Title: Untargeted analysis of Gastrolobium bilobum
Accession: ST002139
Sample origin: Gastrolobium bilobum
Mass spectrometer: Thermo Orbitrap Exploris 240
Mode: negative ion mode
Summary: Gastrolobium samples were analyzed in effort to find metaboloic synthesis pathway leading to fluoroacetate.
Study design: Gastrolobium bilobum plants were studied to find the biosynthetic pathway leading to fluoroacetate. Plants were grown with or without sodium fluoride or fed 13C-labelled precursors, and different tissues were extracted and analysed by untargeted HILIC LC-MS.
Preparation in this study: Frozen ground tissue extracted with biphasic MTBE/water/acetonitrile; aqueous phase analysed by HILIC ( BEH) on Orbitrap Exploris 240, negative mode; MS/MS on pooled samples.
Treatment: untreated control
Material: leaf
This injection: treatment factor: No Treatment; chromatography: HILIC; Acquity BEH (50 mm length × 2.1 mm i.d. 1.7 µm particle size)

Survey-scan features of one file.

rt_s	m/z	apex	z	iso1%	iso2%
9	225.8974	6.3e4	-	-	-
9	275.8797	5.8e4	-	-	-
9	65.2653	5.6e4	-	-	-
9	165.0409	5.5e4	-	-	-
9	683.1722	5.4e4	-	-	-
9	130.9366	5.4e4	-	-	-
9	445.0853	5.1e4	-	-	-
9	535.1354	4.9e4	-	-	-
9	129.9758	5.5e5	-	-	-
9	117.0193	2.7e5	-	-	-
9	89.0244	2.4e5	-	-	-
9	218.9635	1.6e5	-	-	-
9	172.9580	1.5e5	-	-	-
9	223.9086	1.4e5	-	-	-
9	177.9031	1.3e5	-	-	-
9	461.1159	1.2e5	1	42	-
9	601.3612	1.1e5	-	-	-
9	165.0228	8.9e4	-	-	-
9	171.9317	6.0e4	-	-	-
9	257.9198	5.8e4	-	-	-
9	220.1469	2.6e5	-	-	-
9	545.2991	2.3e5	1	25	-
9	489.3956	2.1e5	1	40	-
9	553.2889	1.8e5	1	27	-
9	339.2330	1.8e5	-	-	-
9	273.8911	1.7e5	-	-	-
9	602.3687	1.4e5	-	-	-
9	142.9290	1.1e5	-	-	-
9	146.9223	8.9e4	-	-	-
9	241.0492	7.3e4	-	-	-
9	313.0788	7.3e4	-	-	-
9	599.3815	6.7e4	-	-	-
9	276.1604	4.8e4	-	-	-
9	171.9469	2.3e5	-	-	-
9	191.0562	9.2e4	-	-	-
9	87.0087	8.9e4	-	-	-
9	306.1096	8.3e4	-	-	-
9	630.3867	7.6e4	-	-	-
9	521.3557	7.2e4	-	-	-
9	353.2151	6.4e4	-	-	-
9	417.2719	6.0e4	-	-	-
9	547.3140	5.7e4	-	-	-
9	313.0971	5.6e4	-	-	-
9	91.0109	5.4e4	-	-	-
9	523.2787	5.2e4	-	-	-
9	305.0160	5.1e4	-	-	-
9	525.2944	4.8e4	-	-	-
9	363.2000	4.7e4	-	-	-
10	299.9192	4.9e5	1	14	-
10	145.9236	3.4e5	-	-	-
10	495.3691	2.1e5	1	34	-
10	277.9080	1.3e5	-	-	-
10	148.0545	1.1e5	-	-	-
10	195.9058	9.1e4	-	-	-
10	280.1555	9.0e4	-	-	-
10	263.1652	8.1e4	-	-	-
10	148.0503	7.6e4	-	-	-
10	145.9309	7.5e4	-	-	-
10	315.8933	7.5e4	-	-	-
10	191.0198	7.4e4	-	-	-
10	511.3280	6.6e4	-	-	-
10	281.9501	6.0e4	-	-	-
10	635.3671	4.8e4	-	-	-
10	583.3861	5.6e5	1	43	11
10	489.2775	4.6e5	1	35	37
10	412.1924	2.5e5	1	27	-
10	335.1291	2.4e5	1	17	-
10	346.1774	2.1e5	-	-	-
10	564.3440	1.3e5	1	38	-
10	115.9207	1.2e5	-	-	-
10	432.3333	1.2e5	-	-	-
10	540.2717	1.1e5	-	-	-
10	63.0440	9.8e4	-	-	-
10	62.9854	9.2e4	-	-	-
10	158.9755	6.3e4	-	-	-
10	248.9530	5.9e4	-	-	-
10	157.9313	5.4e4	-	-	-
10	580.3393	4.3e5	1	27	-
10	325.1843	4.0e5	1	21	-
10	80.9748	3.5e5	-	-	-
10	101.9337	2.8e5	-	-	-
10	195.1391	2.6e5	-	-	-
10	189.9316	1.9e5	-	-	-
10	395.2441	1.7e5	1	29	-
10	596.3346	1.7e5	1	32	-
10	289.1809	1.6e5	-	-	-
10	530.0855	1.6e5	-	-	-
10	372.3040	1.5e5	-	-	-
10	265.1479	1.4e5	-	-	-
10	80.9168	1.4e5	-	-	-
10	317.1396	1.4e5	-	-	-
10	216.0878	1.4e5	-	-	-
10	384.1647	1.4e5	-	-	-
10	528.0879	1.4e5	-	-	-
10	477.2542	1.4e5	-	-	-
10	399.3227	1.3e5	-	-	-
10	78.9188	1.2e5	-	-	-
10	63.9926	1.2e5	-	-	-
10	556.4584	1.1e5	-	-	-
10	501.0688	1.0e5	-	-	-
10	338.1609	9.7e4	-	-	-
10	393.1964	9.5e4	-	-	-
10	171.0663	9.4e4	-	-	-
10	117.9287	9.1e4	-	-	-
10	305.2155	8.6e4	-	-	-
10	173.0456	8.2e4	-	-	-
10	353.1989	8.2e4	-	-	-
10	219.9501	7.6e4	-	-	-
10	330.1714	7.5e4	-	-	-
10	305.1509	7.4e4	-	-	-
10	437.2567	7.4e4	-	-	-
10	296.1503	7.3e4	-	-	-
10	88.0040	7.3e4	-	-	-
10	371.2025	5.8e4	-	-	-
10	145.9417	5.6e4	-	-	-
10	317.1760	5.5e4	-	-	-
10	186.9342	5.5e4	-	-	-
10	199.0069	5.3e4	-	-	-
10	285.0651	4.8e4	-	-	-
10	311.1688	5.7e5	1	18	-
10	536.9872	5.2e5	1	26	67
10	297.2435	3.7e5	1	11	-
10	297.1531	3.5e5	1	17	-
10	410.2913	3.5e5	-	-	-
10	534.9892	2.3e5	1	22	-
10	405.2284	2.0e5	-	-	-
10	336.1204	1.6e5	-	-	-
10	386.2826	1.5e5	-	-	-
10	355.1585	1.4e5	-	-	-
10	503.0664	1.2e5	-	-	-
10	60.7801	1.1e5	-	-	-
10	303.1602	1.0e5	-	-	-
10	364.2859	9.5e4	-	-	-
10	317.2123	9.5e4	-	-	-
10	289.1194	7.6e4	-	-	-
10	194.0822	7.4e4	-	-	-
10	278.1397	6.8e4	-	-	-
10	145.0506	6.7e4	-	-	-
10	409.2233	6.6e4	-	-	-
10	225.1497	6.6e4	-	-	-
10	397.2055	6.3e4	-	-	-
10	356.1606	5.6e4	-	-	-
10	341.1789	5.5e4	-	-	-
10	395.1903	5.3e4	-	-	-
10	177.0958	4.9e4	-	-	-
10	377.1970	4.6e5	1	25	32
10	398.3276	3.6e5	-	-	-
10	393.2777	2.0e5	-	-	-
10	294.1348	2.0e5	-	-	-
10	457.2638	1.6e5	1	48	-
10	355.1763	1.5e5	-	-	-
10	400.2626	1.4e5	-	-	-
10	82.9719	1.4e5	-	-	-
10	396.3122	1.4e5	-	-	-
10	98.9392	1.1e5	-	-	-
10	537.2943	1.1e5	-	-	-
10	339.2001	1.1e5	-	-	-
10	683.2622	1.0e5	-	-	-
10	437.2180	1.0e5	-	-	-
10	685.2604	9.9e4	-	-	-
10	239.9030	9.6e4	-	-	-
10	273.0980	8.5e4	-	-	-
10	391.2132	8.2e4	-	-	-
10	435.2812	8.1e4	-	-	-
10	102.9319	7.5e4	-	-	-
10	540.9828	6.8e4	-	-	-
10	419.2041	6.8e4	-	-	-
10	442.3545	6.4e4	-	-	-
10	144.9918	6.0e4	-	-	-
10	353.2700	6.0e4	-	-	-
10	272.1867	5.6e4	-	-	-
10	135.0122	5.2e4	-	-	-
10	461.3244	5.1e4	-	-	-
10	397.3071	3.7e5	1	21	-
10	443.3130	3.7e5	1	30	-
10	427.2817	3.5e5	1	24	-
10	341.1972	2.8e5	1	18	-
10	433.2841	2.7e5	-	-	-
10	395.2918	2.6e5	1	23	-
10	235.0724	2.5e5	-	-	-
10	413.3023	2.3e5	1	38	-
10	564.0061	2.1e5	1	25	46
10	269.2123	1.5e5	-	-	-
10	347.1613	1.4e5	-	-	-
10	167.1078	1.4e5	-	-	-
10	325.2386	1.3e5	-	-	-
10	151.1128	1.1e5	-	-	-
10	323.2229	1.1e5	-	-	-
10	562.0081	1.1e5	-	-	-
10	188.9418	1.0e5	-	-	-
10	360.2390	9.2e4	-	-	-
10	446.2221	7.9e4	-	-	-
10	395.2072	7.9e4	-	-	-
10	441.2977	7.5e4	-	-	-
10	277.9434	7.1e4	-	-	-
10	423.2028	6.9e4	-	-	-
10	322.1661	6.7e4	-	-	-
10	301.1811	5.9e4	-	-	-
10	297.0881	5.8e4	-	-	-
10	118.9242	5.6e4	-	-	-
